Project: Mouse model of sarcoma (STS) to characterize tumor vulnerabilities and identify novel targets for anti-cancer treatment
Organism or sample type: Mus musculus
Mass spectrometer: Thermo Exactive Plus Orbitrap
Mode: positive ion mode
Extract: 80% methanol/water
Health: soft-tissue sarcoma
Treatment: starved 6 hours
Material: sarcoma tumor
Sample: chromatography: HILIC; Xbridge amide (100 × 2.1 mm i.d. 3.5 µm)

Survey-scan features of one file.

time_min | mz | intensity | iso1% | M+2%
7.12 | 274.092 | 7.3e4 | - | -
7.12 | 232.049 | 7.1e4 | - | -
7.12 | 249.181 | 6.8e4 | - | -
7.12 | 248.026 | 6.4e4 | - | -
7.12 | 200.077 | 5.9e4 | - | -
7.12 | 82.014 | 5.8e4 | - | -
7.12 | 182.058 | 4.7e4 | - | -
7.12 | 213.055 | 3.9e4 | - | -
7.12 | 229.032 | 3.9e4 | - | -
7.12 | 188.005 | 2.8e4 | - | -
7.12 | 233.063 | 2.6e4 | - | -
7.14 | 203.053 | 1.8e5 | - | -
7.14 | 82.998 | 1.0e5 | - | -
7.14 | 216.054 | 9.9e4 | - | -
7.14 | 180.979 | 5.5e4 | - | -
7.14 | 97.991 | 4.5e4 | - | -
7.14 | 123.040 | 4.4e4 | - | -
7.14 | 200.023 | 3.3e4 | - | -
7.14 | 112.978 | 2.7e4 | - | -
7.14 | 112.087 | 2.7e4 | - | -
7.14 | 176.140 | 2.7e4 | - | -
7.14 | 90.526 | 2.7e4 | - | -
7.14 | 161.030 | 2.6e4 | - | -
7.14 | 145.076 | 2.5e4 | - | -
7.14 | 349.055 | 2.4e4 | - | -
7.14 | 564.426 | 2.3e4 | - | -
7.16 | 181.029 | 3.9e5 | - | -
7.16 | 101.071 | 3.1e5 | - | -
7.16 | 143.036 | 2.3e5 | - | -
7.16 | 246.134 | 1.5e5 | - | -
7.16 | 166.052 | 1.3e5 | 13 | -
7.16 | 101.008 | 1.1e5 | - | -
7.16 | 195.121 | 8.4e4 | - | -
7.16 | 205.999 | 8.3e4 | - | -
7.16 | 244.177 | 8.3e4 | - | -
7.16 | 175.119 | 7.9e4 | - | -
7.16 | 102.968 | 6.8e4 | - | -
7.16 | 326.146 | 6.5e4 | - | -
7.16 | 322.107 | 5.7e4 | - | -
7.16 | 183.062 | 4.6e4 | - | -
7.16 | 143.995 | 4.4e4 | - | -
7.16 | 184.046 | 4.1e4 | - | -
7.16 | 200.139 | 4.1e4 | - | -
7.16 | 249.156 | 3.1e4 | - | -
7.16 | 215.139 | 2.1e4 | - | -
7.18 | 72.081 | 4.0e5 | - | -
7.18 | 132.077 | 1.6e5 | - | -
7.18 | 144.113 | 1.6e5 | - | -
7.18 | 220.082 | 1.5e5 | - | -
7.18 | 229.155 | 1.4e5 | - | -
7.18 | 130.050 | 1.2e5 | - | -
7.18 | 223.006 | 1.2e5 | - | -
7.18 | 84.044 | 1.1e5 | - | -
7.18 | 82.537 | 1.1e5 | - | -
7.18 | 178.086 | 8.4e4 | - | -
7.18 | 131.118 | 6.9e4 | - | -
7.18 | 203.139 | 6.0e4 | - | -
7.18 | 144.138 | 3.5e4 | - | -
7.20 | 543.088 | 2.2e5 | - | -
7.20 | 190.026 | 1.5e5 | - | -
7.20 | 207.029 | 1.3e5 | - | -
7.20 | 191.015 | 1.0e5 | - | -
7.20 | 186.113 | 9.2e4 | - | -
7.20 | 74.060 | 8.7e4 | - | -
7.20 | 179.005 | 8.7e4 | - | -
7.20 | 242.114 | 7.7e4 | - | -
7.20 | 275.073 | 7.5e4 | - | -
7.22 | 160.076 | 3.5e5 | - | -
7.22 | 293.058 | 2.4e5 | - | -
7.22 | 520.040 | 1.3e5 | - | -
7.22 | 668.103 | 1.2e5 | - | -
7.22 | 648.062 | 1.1e5 | - | -
7.22 | 646.053 | 9.1e4 | - | -
7.22 | 583.048 | 9.0e4 | - | -
7.22 | 109.010 | 7.8e4 | - | -
7.24 | 224.113 | 4.3e5 | - | -
7.24 | 271.008 | 1.7e5 | - | -
7.24 | 564.075 | 1.6e5 | - | -
7.24 | 637.070 | 1.5e5 | - | -
7.24 | 388.535 | 1.5e5 | - | -
7.24 | 762.083 | 1.2e5 | - | -
7.24 | 763.083 | 1.2e5 | - | -
7.24 | 502.566 | 1.2e5 | - | -
7.24 | 255.037 | 1.1e5 | - | -
7.24 | 643.107 | 9.9e4 | - | -
7.24 | 524.050 | 5.9e4 | - | -
7.24 | 96.995 | 5.7e4 | - | -
7.24 | 97.344 | 4.4e4 | - | -
7.24 | 701.077 | 4.1e4 | - | -
7.24 | 260.161 | 3.3e4 | - | -
7.26 | 885.623 | 4.6e5 | 47 | -
7.26 | 80.964 | 4.5e5 | - | -
7.26 | 884.624 | 3.8e5 | 61 | -
7.26 | 163.978 | 3.5e5 | - | -
7.26 | 273.018 | 3.2e5 | - | -
7.26 | 505.057 | 3.0e5 | - | -
7.26 | 396.023 | 2.6e5 | - | -
7.26 | 158.154 | 2.6e5 | - | -
7.26 | 108.996 | 1.9e5 | - | -
7.26 | 886.123 | 1.9e5 | 114 | -
7.26 | 700.574 | 1.8e5 | - | -
7.26 | 830.629 | 1.6e5 | - | -
7.26 | 770.070 | 1.5e5 | - | -
7.26 | 83.454 | 1.5e5 | - | -
7.26 | 707.563 | 1.4e5 | - | -
7.26 | 572.087 | 1.2e5 | - | -
7.26 | 807.155 | 1.0e5 | - | -
7.26 | 400.029 | 1.0e5 | - | -
7.26 | 525.044 | 6.3e4 | - | -
7.28 | 760.110 | 4.6e5 | 130 | -
7.28 | 119.049 | 3.9e5 | - | -
7.28 | 307.096 | 3.6e5 | - | -
7.28 | 91.054 | 2.8e5 | - | -
7.28 | 447.347 | 2.8e5 | 34 | -
7.28 | 635.095 | 2.7e5 | 54 | -
7.28 | 501.568 | 1.9e5 | - | -
7.28 | 699.576 | 1.9e5 | - | -
7.28 | 775.073 | 1.8e5 | - | -
7.28 | 831.630 | 1.8e5 | - | -
7.28 | 255.028 | 1.7e5 | - | -
7.28 | 76.509 | 1.6e5 | - | -
7.28 | 95.049 | 1.6e5 | - | -
7.28 | 557.125 | 1.4e5 | - | -
7.28 | 458.531 | 1.4e5 | - | -
7.28 | 645.054 | 1.3e5 | - | -
7.28 | 509.580 | 1.3e5 | - | -
7.28 | 129.014 | 1.1e5 | - | -
7.28 | 638.068 | 1.1e5 | - | -
7.28 | 324.529 | 6.5e4 | - | -
7.28 | 414.566 | 5.3e4 | - | -
7.30 | 147.044 | 4.0e5 | - | -
7.30 | 388.034 | 3.7e5 | - | -
7.30 | 582.547 | 2.3e5 | 57 | -
7.30 | 457.532 | 2.2e5 | - | -
7.30 | 143.118 | 1.9e5 | - | -
7.30 | 332.518 | 1.8e5 | - | -
7.30 | 150.000 | 1.5e5 | - | -
7.30 | 393.078 | 1.4e5 | - | -
7.30 | 380.043 | 4.7e4 | - | -
7.30 | 314.033 | 3.9e4 | - | -
7.32 | 273.006 | 3.5e5 | - | -
7.32 | 574.560 | 3.1e5 | 57 | -
7.32 | 618.145 | 2.9e5 | - | -
7.32 | 241.204 | 2.5e5 | 49 | -
7.32 | 119.016 | 2.1e5 | - | -
7.32 | 743.159 | 2.0e5 | - | -
7.32 | 141.066 | 1.6e5 | - | -
7.32 | 318.191 | 1.6e5 | - | -
7.32 | 415.994 | 1.4e5 | - | -
7.32 | 368.116 | 1.2e5 | - | -
7.32 | 539.022 | 9.9e4 | - | -
7.32 | 291.017 | 9.6e4 | - | -
7.32 | 825.592 | 8.5e4 | - | -
7.34 | 247.058 | 3.4e5 | - | -
7.34 | 342.239 | 3.1e5 | 19 | -
7.34 | 139.059 | 2.6e5 | - | -
7.34 | 330.010 | 1.5e5 | - | -
7.34 | 144.138 | 1.3e5 | - | -
7.34 | 306.994 | 1.1e5 | - | -
7.34 | 275.003 | 7.7e4 | - | -
7.35 | 241.085 | 4.3e5 | - | -
7.35 | 491.114 | 3.1e5 | - | -
7.35 | 181.980 | 1.9e5 | - | -
7.35 | 141.139 | 1.7e5 | - | -
7.35 | 207.028 | 1.3e5 | - | -
7.35 | 230.044 | 1.0e5 | - | -
7.35 | 105.074 | 8.4e4 | - | -
7.35 | 87.092 | 2.5e4 | - | -
7.37 | 216.055 | 1.7e5 | - | -
7.37 | 279.032 | 1.6e5 | - | -
7.37 | 360.195 | 1.6e5 | - | -
7.37 | 200.077 | 1.0e5 | - | -
7.37 | 102.968 | 1.0e5 | - | -
7.37 | 253.118 | 7.7e4 | - | -
7.37 | 158.129 | 7.4e4 | - | -
7.37 | 279.159 | 5.9e4 | - | -
7.37 | 206.048 | 5.7e4 | - | -
7.39 | 198.062 | 4.1e5 | - | -
7.39 | 286.114 | 2.8e5 | - | -
7.39 | 242.079 | 2.7e5 | - | -
7.39 | 167.032 | 2.7e5 | - | -
7.39 | 117.068 | 2.3e5 | - | -
7.39 | 302.091 | 2.0e5 | - | -
7.39 | 88.087 | 1.6e5 | - | -
7.39 | 274.092 | 1.5e5 | - | -
7.39 | 231.134 | 1.4e5 | - | -
7.39 | 86.032 | 1.3e5 | - | -
7.39 | 321.202 | 1.3e5 | - | -
7.39 | 100.111 | 1.2e5 | - | -
7.39 | 160.034 | 9.9e4 | - | -
7.39 | 263.054 | 8.5e4 | - | -
7.39 | 469.047 | 7.8e4 | - | -
7.39 | 399.347 | 5.1e4 | - | -
7.39 | 201.016 | 4.3e4 | - | -
7.41 | 84.081 | 4.4e5 | - | -
7.41 | 116.076 | 1.2e5 | - | -
7.41 | 300.121 | 6.7e4 | - | -
7.41 | 197.059 | 5.2e4 | - | -
7.41 | 216.072 | 5.0e4 | - | -
7.43 | 82.998 | 1.9e5 | 9 | 30
